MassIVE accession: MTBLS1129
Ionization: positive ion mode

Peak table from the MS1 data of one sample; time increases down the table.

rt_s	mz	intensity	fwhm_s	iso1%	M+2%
184	719.377	2.9e3	3	-	-
185	205.017	1.5e4	2	10	-
185	334.973	9.9e3	3	13	-
185	123.525	9.9e3	2	-	-
185	471.249	6.2e3	3	-	-
185	961.377	6.2e3	2	24	-
185	961.179	4.3e3	2	-	-
185	165.503	3.7e3	3	-	-
185	223.026	3.6e3	2	-	-
185	268.013	3.5e3	3	-	-
185	132.530	3.3e3	3	-	-
185	103.012	3.1e3	2	-	-
185	352.987	3.0e3	2	-	-
185	246.042	1.5e4	2	-	-
185	159.010	1.1e4	2	-	-
185	418.202	9.7e3	3	42	-
185	200.036	9.6e3	2	-	-
185	177.022	8.9e3	2	-	-
185	264.055	8.7e3	2	-	-
185	457.175	7.7e3	2	-	-
185	797.449	7.6e3	2	33	-
185	961.972	3.9e3	2	-	-
185	174.506	3.9e3	3	-	-
185	471.002	3.8e3	2	-	-
185	255.010	3.2e3	9	-	-
185	459.172	3.2e3	2	-	-
185	235.043	3.1e3	2	-	-
185	479.279	3.1e3	3	-	-
185	627.324	5.7e3	2	91	-
185	676.355	3.1e3	3	-	-
185	301.077	2.9e3	4	-	-
185	472.278	4.2e3	3	-	-
185	326.064	3.4e3	2	-	-
186	652.411	5.5e3	2	-	-
186	588.291	3.8e3	2	56	-
186	723.031	3.2e3	2	117	-
186	551.949	1.7e4	2	12	-
186	279.092	8.2e3	3	-	-
186	414.217	7.8e3	2	47	-
186	414.468	7.3e3	2	-	-
186	552.613	7.3e3	2	-	-
186	236.999	4.8e3	7	-	-
186	564.594	3.8e3	2	91	-
186	827.913	3.8e3	2	-	-
186	819.441	3.4e3	3	-	-
186	546.954	3.3e3	2	81	-
186	389.693	2.9e3	3	53	-
186	742.888	3.3e3	2	47	-
186	743.400	3.2e3	2	-	-
187	243.206	1.6e4	3	-	-
187	120.080	8.0e3	3	-	-
187	587.315	4.0e3	3	78	-
187	587.554	4.0e3	2	-	-
187	506.519	1.1e4	2	-	-
187	674.685	4.1e3	2	120	-
187	381.189	3.2e3	2	70	-
187	470.761	1.1e4	2	66	-
187	506.265	8.0e3	2	68	-
188	501.282	4.2e3	2	89	-
188	185.114	4.1e3	3	-	-
188	829.394	3.2e3	2	83	-
188	713.736	4.2e3	2	38	-
189	526.061	1.7e4	2	82	-
189	273.166	1.6e4	3	-	-
189	535.800	7.7e3	2	-	-
189	713.418	7.1e3	1	-	-
189	535.556	5.8e3	2	-	-
189	526.815	5.7e3	2	-	-
189	702.078	5.6e3	2	-	-
189	536.048	5.0e3	1	-	-
189	273.955	5.0e3	12	-	-
189	714.062	4.5e3	2	103	-
189	357.215	4.2e3	3	41	-
189	416.752	3.4e3	2	-	-
189	696.435	3.4e3	2	-	-
189	521.810	2.9e3	3	-	-
189	559.345	1.8e4	2	29	-
189	299.149	5.3e3	2	-	-
189	724.347	4.7e3	2	65	-
189	173.080	4.3e3	3	-	-
189	657.387	3.3e3	3	129	-
189	291.111	4.0e3	6	-	-
189	230.141	2.9e3	5	-	-
190	541.241	7.8e3	2	81	-
190	217.107	7.3e3	2	-	-
190	158.960	5.6e3	5	-	-
190	834.457	3.5e3	2	95	-
190	406.437	3.2e3	2	-	-
190	184.002	1.4e4	271	-	-
190	460.249	4.8e3	1	-	-
190	565.289	4.7e3	2	87	-
190	596.907	4.6e3	2	-	-
190	257.975	4.4e3	18	-	-
190	399.347	3.6e3	2	-	-
190	100.111	3.3e3	3	-	-
190	551.278	2.9e3	3	-	-
190	241.105	1.7e4	3	12	-
190	255.945	1.2e4	3	-	-
190	596.706	3.5e3	2	-	-
190	650.862	3.4e3	2	79	-
